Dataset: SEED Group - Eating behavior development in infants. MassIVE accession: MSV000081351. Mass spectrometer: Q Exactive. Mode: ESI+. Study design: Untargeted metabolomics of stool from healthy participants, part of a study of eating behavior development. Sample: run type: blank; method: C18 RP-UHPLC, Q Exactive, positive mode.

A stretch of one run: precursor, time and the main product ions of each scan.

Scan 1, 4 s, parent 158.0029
55.9349,6.07 78.9972,9.73 97.0076,42.21 106.9920,47.97 125.0025,100.00
128.9507,6.82 135.9453,3.20 146.9613,4.05

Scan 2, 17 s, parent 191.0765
56.9653,29.57 84.9599,20.95 100.9911,17.21 105.9631,68.85 119.0017,38.94
128.0193,74.02 137.0121,17.35 149.9530,16.66 163.0279,100.00 181.0384,22.79

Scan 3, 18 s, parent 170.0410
88.9527,25.95 100.0244,19.86 118.0349,22.83 119.0299,31.23 128.0193,100.00
129.0210,22.18 137.0403,17.53 146.0299,49.93 147.0244,56.93 165.0353,14.21

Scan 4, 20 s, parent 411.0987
232.9292,9.59 245.0514,73.83 275.0622,7.78 350.8817,12.11 352.8724,36.04
354.8747,11.25 365.1476,8.83 368.8908,10.99 370.8819,100.00 388.8902,28.81

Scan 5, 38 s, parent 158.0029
55.9349,4.35 78.9972,9.87 84.9598,2.22 97.0076,40.97 106.9920,49.12
125.0025,100.00 128.9507,5.42 135.9454,2.54 146.9613,3.18

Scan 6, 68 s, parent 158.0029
55.9349,4.21 78.9972,7.98 97.0076,42.94 106.9920,44.82 125.0025,100.00
128.9507,4.04 146.9613,2.75

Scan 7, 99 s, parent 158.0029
55.9349,3.16 78.9972,8.51 84.9598,2.16 97.0076,42.80 106.9920,44.82
125.0025,100.00 128.9507,4.06 146.9613,2.39

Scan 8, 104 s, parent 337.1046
286.9316,11.10 290.8963,63.09 291.8953,11.16 295.9171,17.14 296.9164,16.56
308.9077,63.04 309.9068,8.74 314.9256,23.85 318.9027,11.54 337.1043,100.00

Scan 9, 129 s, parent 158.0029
55.9349,2.28 78.9972,8.63 97.0076,42.77 106.9920,45.70 125.0025,100.00
128.9507,2.66

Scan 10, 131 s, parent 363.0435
84.9597,7.70 180.0443,7.15 208.0395,24.06 226.0502,11.95 232.9282,7.15
317.0362,6.32 335.0483,36.52 353.0595,100.00 354.0619,7.36 363.0435,53.96

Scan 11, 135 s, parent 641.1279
208.0401,6.35 335.0472,35.03 353.0595,100.00 354.0629,5.92 363.0444,64.45
371.0694,87.01 372.0707,5.69 381.0526,7.44 595.1250,7.56 613.1309,22.83

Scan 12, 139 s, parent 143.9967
56.9652,3.27 84.9597,100.00 97.0076,2.62 98.0964,2.66 99.0440,4.86
102.9702,20.46 120.0235,10.47 120.9807,7.76 122.0191,3.86

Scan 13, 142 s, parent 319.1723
84.9597,3.74 223.9298,1.70 232.9326,1.88 290.9015,5.28 293.8907,5.58
295.9189,3.45 302.8954,6.14 304.9015,10.02 308.9067,2.09 319.1720,100.00

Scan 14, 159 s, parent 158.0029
78.9972,10.68 97.0076,41.70 106.9919,48.90 124.0463,3.09 125.0025,100.00

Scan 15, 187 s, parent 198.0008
84.9598,4.41 106.9920,6.29 125.0025,14.51 156.9743,8.50 158.0029,6.98
174.9850,100.00 175.9555,3.52 176.0130,3.61 179.9903,4.32 198.0009,34.03

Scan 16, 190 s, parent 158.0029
78.9972,9.12 97.0076,42.21 106.9919,47.61 125.0025,100.00

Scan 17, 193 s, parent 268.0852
171.0329,6.15 189.0434,5.41 209.0483,5.40 227.0591,44.82 234.9518,3.07
244.9359,10.32 245.0695,100.00 246.0729,4.86 262.9457,2.81 263.0799,43.82

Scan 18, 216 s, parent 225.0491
84.9598,14.11 161.0473,21.48 162.0076,15.20 170.0524,12.92 174.9850,10.80
184.9692,100.00 193.0280,11.85 193.9459,12.89 202.0335,10.33 207.9852,11.40

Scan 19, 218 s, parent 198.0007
84.9598,4.80 106.9919,9.28 125.0025,19.51 156.9744,7.87 158.0029,9.65
174.9849,100.00 175.9555,3.13 176.0130,5.08 179.9900,4.05 198.0009,36.74

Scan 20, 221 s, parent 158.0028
78.9972,7.94 97.0076,41.38 106.9919,42.90 125.0025,100.00

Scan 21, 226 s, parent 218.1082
84.9599,21.75 105.0336,9.51 149.0124,18.27 172.9536,16.99 180.9312,10.99
191.9408,14.14 194.9444,9.52 199.9968,12.24 200.1280,100.00 218.1083,55.83

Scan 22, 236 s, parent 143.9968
56.9652,5.97 70.0128,4.79 79.0180,26.83 84.9597,100.00 88.0231,11.90
102.9702,20.00 120.0235,13.48 120.9807,6.97 121.9661,5.27 122.0191,7.34

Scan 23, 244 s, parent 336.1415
84.9595,4.03 89.0600,4.52 90.9763,4.01 214.0326,43.12 290.8962,81.30
294.9178,58.15 295.9174,4.07 308.9074,69.73 312.9279,5.44 336.1422,100.00

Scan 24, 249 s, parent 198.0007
84.9597,7.80 106.9919,14.55 125.0025,30.71 156.9742,7.79 158.0029,15.64
174.9849,100.00 175.9556,4.39 176.0131,8.45 179.9900,4.70 198.0008,37.87

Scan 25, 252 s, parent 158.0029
78.9972,8.46 84.9598,2.14 97.0076,42.24 106.9919,42.72 112.1120,2.14
125.0025,100.00

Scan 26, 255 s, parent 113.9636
62.0241,4.40 70.0290,5.67 71.0294,100.00 72.9374,13.02 80.0345,19.89
84.9598,5.59 90.9477,5.29 96.0080,3.84 96.0808,2.76 100.0243,4.76

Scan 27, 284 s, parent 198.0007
84.9598,12.05 97.0077,8.23 106.9920,23.29 125.0025,52.78 156.9743,6.72
158.0029,27.51 174.9849,100.00 175.9554,7.46 176.0131,15.03 198.0008,39.01

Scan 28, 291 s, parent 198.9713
84.9598,17.68 97.0076,16.27 106.9919,43.04 125.0025,100.00 158.0029,44.68
174.9849,38.89 175.9552,7.99 176.0130,21.70 176.9805,10.25 184.9609,5.08

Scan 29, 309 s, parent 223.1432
113.9635,11.43 141.9587,10.08 155.9748,11.21 159.9691,10.52 176.9807,100.00
194.9910,14.29 195.1495,6.32 199.9965,94.63 200.9725,10.54 223.1434,7.57

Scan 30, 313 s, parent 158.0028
78.9972,7.82 84.9598,3.44 86.0965,2.89 90.9767,2.78 97.0076,42.53
102.0914,3.92 106.9920,43.24 112.0758,2.88 112.1121,6.13 125.0026,100.00

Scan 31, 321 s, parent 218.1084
56.9653,4.62 84.9597,18.51 87.0440,4.72 105.0335,11.76 149.0122,14.06
154.9422,8.31 172.9539,15.93 180.9317,5.40 200.1282,100.00 218.1082,58.31

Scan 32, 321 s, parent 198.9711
74.0967,6.61 84.9598,13.93 97.0076,12.85 106.9920,41.11 125.0026,100.00
158.0029,43.41 174.9848,22.07 175.9554,8.03 176.0133,26.90 176.9810,9.31

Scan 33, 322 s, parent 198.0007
84.9597,20.23 97.0075,11.39 106.9919,39.18 125.0025,84.77 158.0029,40.21
163.9626,9.41 174.9848,100.00 175.9552,8.87 176.0129,21.22 198.0008,40.28

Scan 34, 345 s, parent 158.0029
78.9972,7.01 84.9598,5.81 86.0965,4.13 90.9766,6.15 97.0076,39.89
102.0914,4.87 106.9919,39.62 112.0758,4.42 112.1120,10.17 125.0025,100.00

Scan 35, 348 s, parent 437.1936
81.8724,4.82 134.8896,6.15 191.9623,6.36 283.8937,5.63 309.0828,6.46
350.8687,8.50 368.8799,31.55 378.8727,39.61 396.8791,10.13 437.1907,100.00

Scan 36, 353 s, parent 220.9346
84.9597,4.71 90.9766,100.00 174.9849,24.71 175.0273,2.68 198.0007,11.54

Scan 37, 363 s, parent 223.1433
113.9636,23.12 141.9587,24.49 155.9749,25.37 159.9695,30.32 176.9806,98.29
177.9566,17.46 194.9912,19.95 199.9964,100.00 200.9723,19.75 223.1434,10.62

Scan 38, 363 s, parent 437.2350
95.0861,2.72 177.1249,2.62 227.2004,4.24 270.0814,2.94 302.6919,2.74
366.3513,3.02 368.8769,14.98 378.8714,16.16 396.8808,3.34 437.2390,100.00

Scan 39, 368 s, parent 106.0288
56.9653,25.02 64.9275,10.80 64.9551,100.00 83.0129,36.57 84.0150,16.77
84.9598,6.23 88.0758,3.86 92.0182,23.90 93.0203,5.59 97.0079,3.10

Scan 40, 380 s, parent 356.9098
89.0598,2.50 90.9767,100.00 95.0854,2.24 121.0648,3.33 135.1166,2.01
165.0911,2.06 220.9348,58.79 227.1284,6.13 288.9211,19.29 320.8581,7.64

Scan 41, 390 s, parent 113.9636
62.0242,4.30 70.0291,3.45 71.0294,100.00 72.9374,3.36 80.0346,20.19
96.0080,2.38 100.0243,4.52

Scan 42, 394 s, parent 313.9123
84.9599,15.89 91.0542,100.00 92.0576,12.99 149.0234,42.82 192.9108,6.62
238.9166,5.26 248.9011,24.18 266.9109,15.76 290.8970,23.41 308.9057,7.23

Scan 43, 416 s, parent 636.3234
287.0362,7.14 305.0457,14.32 475.1930,9.30 513.2422,2.59 549.2656,32.35
550.2682,3.25 567.2760,100.00 568.2791,12.45 572.2850,2.99 590.2905,5.55

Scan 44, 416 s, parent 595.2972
280.1671,3.56 287.0358,17.90 305.0459,26.59 448.4941,4.18 475.1902,5.59
513.2435,5.36 549.2654,38.11 567.2762,100.00 568.2794,14.61 575.9401,4.58

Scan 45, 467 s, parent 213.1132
54.0560,43.09 57.0704,38.45 86.0965,48.41 98.0967,71.19 100.0748,43.53
125.0056,70.70 157.0262,100.00 192.0136,42.26 198.1483,42.36

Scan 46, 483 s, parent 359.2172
163.0750,3.15 184.8891,13.31 301.2107,14.06 359.2149,100.00

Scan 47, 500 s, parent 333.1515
50.0216,4.04 62.9823,6.70 129.9876,34.99 135.0028,7.00 149.0601,28.71
184.8900,5.58 227.2014,19.63 291.8661,7.18 309.8779,6.56 333.1520,100.00

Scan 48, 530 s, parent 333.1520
62.9821,4.12 90.9766,4.53 129.9877,34.94 149.0600,15.87 149.9671,3.35
184.8889,4.65 197.9760,5.36 227.2002,14.17 333.1519,100.00
